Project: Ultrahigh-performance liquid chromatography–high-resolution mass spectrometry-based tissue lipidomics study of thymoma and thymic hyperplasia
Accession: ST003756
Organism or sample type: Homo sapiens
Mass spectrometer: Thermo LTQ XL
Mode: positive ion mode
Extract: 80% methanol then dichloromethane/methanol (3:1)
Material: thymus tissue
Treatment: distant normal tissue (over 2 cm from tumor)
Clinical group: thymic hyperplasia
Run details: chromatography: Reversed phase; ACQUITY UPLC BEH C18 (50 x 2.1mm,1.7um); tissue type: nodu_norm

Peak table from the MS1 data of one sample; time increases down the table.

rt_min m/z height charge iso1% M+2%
0.87 391.291 4.9e3 - - -
0.87 311.295 4.8e3 - - -
0.87 212.149 4.7e3 - - -
0.87 804.373 4.3e3 - - -
0.87 125.071 3.9e3 - - -
0.87 457.399 3.6e3 - - -
0.87 523.361 3.0e3 - - -
0.89 336.326 4.4e4 - - -
0.89 399.394 3.6e4 - - -
0.89 512.415 3.0e4 1 20 -
0.89 266.285 2.1e4 - - -
0.89 410.048 1.6e4 - - -
0.89 456.113 1.6e4 - - -
0.89 296.331 1.2e4 - - -
0.89 305.269 1.1e4 - - -
0.89 278.269 9.7e3 - - -
0.89 526.408 9.6e3 - - -
0.89 429.373 8.8e3 - - -
0.89 458.108 8.6e3 3 47 -
0.89 172.133 8.4e3 - - -
0.89 654.330 6.9e3 - - -
0.89 520.436 6.8e3 - - -
0.89 656.486 6.5e3 - - -
0.89 371.363 6.3e3 - - -
0.89 658.508 6.1e3 - - -
0.89 306.264 6.1e3 - - -
0.89 412.044 5.4e3 - - -
0.89 966.083 5.3e3 - - -
0.89 384.935 4.8e3 - - -
0.89 413.051 4.7e3 - - -
0.89 361.333 4.4e3 - - -
0.89 632.559 4.1e3 - - -
0.89 287.075 3.8e3 - - -
0.89 241.520 3.5e3 - - -
0.89 400.341 3.1e3 - - -
0.91 415.389 8.5e3 - - -
0.91 674.461 7.7e3 1 50 -
0.91 228.233 6.1e3 - - -
0.91 384.370 5.8e3 - - -
0.91 767.685 4.7e3 - - -
0.91 597.393 4.5e3 - - -
0.91 452.384 4.5e3 - - -
0.91 672.294 4.2e3 - - -
0.92 468.389 4.2e4 1 14 -
0.92 278.248 3.5e4 1 17 -
0.92 496.339 3.3e4 1 20 -
0.92 328.358 1.5e4 - - -
0.92 457.435 1.4e4 1 28 -
0.92 570.456 1.3e4 - - -
0.92 522.354 1.1e4 - - -
0.92 614.482 1.0e4 - - -
0.92 314.269 8.5e3 - - -
0.92 443.395 6.0e3 - - -
0.92 427.388 5.9e3 - - -
0.92 593.596 4.6e3 - - -
0.92 323.305 4.1e3 - - -
0.92 221.061 3.7e3 - - -
0.92 831.882 3.3e3 - - -
0.94 299.306 4.6e4 1 10 -
0.94 326.306 3.8e4 1 21 -
0.94 436.341 1.9e4 1 27 -
0.94 312.326 1.1e4 - - -
0.94 374.302 9.0e3 - - -
0.94 408.368 7.8e3 - - -
0.94 310.347 7.4e3 - - -
0.94 628.270 6.6e3 - - -
0.94 350.378 6.0e3 - - -
0.94 584.242 5.8e3 - - -
0.94 480.307 5.8e3 - - -
0.94 427.356 5.6e3 - - -
0.94 414.276 4.1e3 - - -
0.95 346.347 4.3e4 1 19 -
0.95 482.404 2.5e4 1 17 -
0.95 324.363 2.2e4 - - -
0.95 526.430 1.8e4 1 35 -
0.95 364.342 1.4e4 - - -
0.95 319.284 1.2e4 - - -
0.95 370.404 1.0e4 - - -
0.95 508.435 9.0e3 - - -
0.95 485.359 8.1e3 - - -
0.95 446.419 6.8e3 - - -
0.95 320.316 5.6e3 - - -
0.95 639.638 4.3e3 - - -
0.97 275.259 4.0e4 - - -
0.97 254.249 3.1e4 - - -
0.97 384.356 2.0e4 1 18 -
0.97 463.377 1.4e4 1 26 -
0.97 328.321 1.3e4 - - -
0.97 245.734 1.2e4 - - -
0.97 242.249 6.6e3 - - -
0.97 533.502 6.5e3 - - -
0.97 521.539 3.7e3 - - -
0.97 409.876 3.5e3 - - -
0.97 831.214 3.2e3 - - -
0.99 438.378 3.1e4 1 22 -
0.99 386.354 2.7e4 - - -
0.99 384.331 8.5e3 - - -
0.99 385.360 4.6e3 - - -
0.99 171.067 3.1e3 - - -
1.00 130.159 3.7e4 - - -
1.00 351.324 3.1e4 - - -
1.00 617.597 2.6e4 1 39 -
1.00 302.246 1.7e4 - - -
1.00 415.042 1.3e4 - - -
1.00 200.148 7.9e3 - - -
1.00 417.040 7.2e3 - - -
1.00 456.288 6.9e3 - - -
1.00 530.210 6.4e3 - - -
1.00 378.357 6.1e3 - - -
1.00 399.337 5.6e3 - - -
1.00 664.114 5.0e3 - - -
1.00 321.326 4.5e3 - - -
1.00 151.096 4.0e3 - - -
1.00 987.154 3.5e3 - - -
1.00 693.133 3.4e3 3 143 -
1.00 282.316 3.3e3 - - -
1.00 422.384 3.0e3 - - -
1.02 364.216 1.3e4 1 25 -
1.02 306.301 9.5e3 - - -
1.02 318.219 7.5e3 - - -
1.02 200.150 7.0e3 - - -
1.02 582.205 6.7e3 - - -
1.02 356.316 6.1e3 - - -
1.02 263.237 5.4e3 - - -
1.02 678.789 5.0e3 - - -
1.02 649.440 4.9e3 3 69 -
1.02 442.346 4.8e3 - - -
1.02 348.238 4.6e3 - - -
1.02 716.551 3.9e3 - - -
1.02 366.336 3.9e3 - - -
1.02 161.071 3.7e3 - - -
1.02 370.368 3.6e3 - - -
1.02 650.439 3.4e3 - - -
1.02 340.357 3.1e3 - - -
1.04 232.173 3.7e4 - - -
1.04 190.126 1.1e4 - - -
1.04 258.222 8.5e3 - - -
1.04 672.523 7.2e3 - - -
1.04 408.292 7.1e3 - - -
1.04 333.300 6.0e3 - - -
1.04 942.627 5.8e3 2 64 -
1.04 470.340 4.9e3 - - -
1.04 430.416 4.7e3 - - -
1.04 581.397 4.5e3 - - -
1.04 964.640 3.6e3 2 85 -
1.04 438.297 3.3e3 - - -
1.04 325.366 3.2e3 - - -
1.04 294.315 3.1e3 - - -
1.04 370.331 2.7e3 - - -
1.04 289.274 2.6e3 - - -
1.04 168.016 2.5e3 - - -
1.05 270.281 4.6e4 1 12 -
1.05 325.322 2.2e4 - - -
1.05 380.352 1.0e4 - - -
1.05 102.130 7.4e3 - - -
1.05 338.329 7.2e3 - - -
1.05 628.497 6.7e3 1 42 -
1.05 246.222 5.3e3 - - -
1.05 400.397 5.2e3 - - -
1.05 268.264 4.8e3 - - -
1.05 141.113 4.4e3 - - -
1.05 530.404 4.1e3 - - -
1.05 634.429 3.3e3 - - -
1.05 443.350 3.2e3 - - -
1.05 422.268 3.1e3 - - -
1.05 401.410 2.9e3 - - -
1.05 117.138 2.8e3 - - -
1.05 310.311 2.7e3 - - -
1.05 620.089 2.7e3 - - -
1.07 116.143 3.9e4 - - -
1.07 549.570 1.1e4 1 37 -
1.07 584.471 1.1e4 - - -
1.07 102.129 8.4e3 - - -
1.07 898.599 8.3e3 2 93 -
1.07 920.615 7.5e3 2 102 -
1.07 649.105 5.2e3 - - -
1.07 360.362 4.6e3 - - -
1.07 383.334 3.3e3 - - -
1.09 653.655 3.3e4 1 34 -
1.09 340.394 2.6e4 1 16 -
1.09 535.518 1.5e4 - - -
1.09 540.445 1.1e4 1 34 -
1.09 810.548 9.0e3 - - -
1.09 338.378 8.2e3 - - -
1.09 388.393 5.5e3 - - -
1.09 279.178 4.6e3 - - -
1.09 660.591 4.5e3 - - -
1.09 411.394 3.5e3 - - -
1.10 496.420 1.5e4 1 24 -
1.10 374.363 1.4e4 - - -
1.10 876.588 1.3e4 2 91 -
1.10 511.518 1.2e4 - - -
1.10 854.575 1.1e4 2 106 -
1.10 269.228 9.3e3 - - -
1.10 194.060 3.3e3 - - -
1.12 356.389 4.4e4 1 16 -
1.12 431.384 4.0e4 1 19 -
1.12 561.535 2.9e4 1 35 31
1.12 832.561 1.2e4 2 111 -
1.12 378.409 7.2e3 - - -
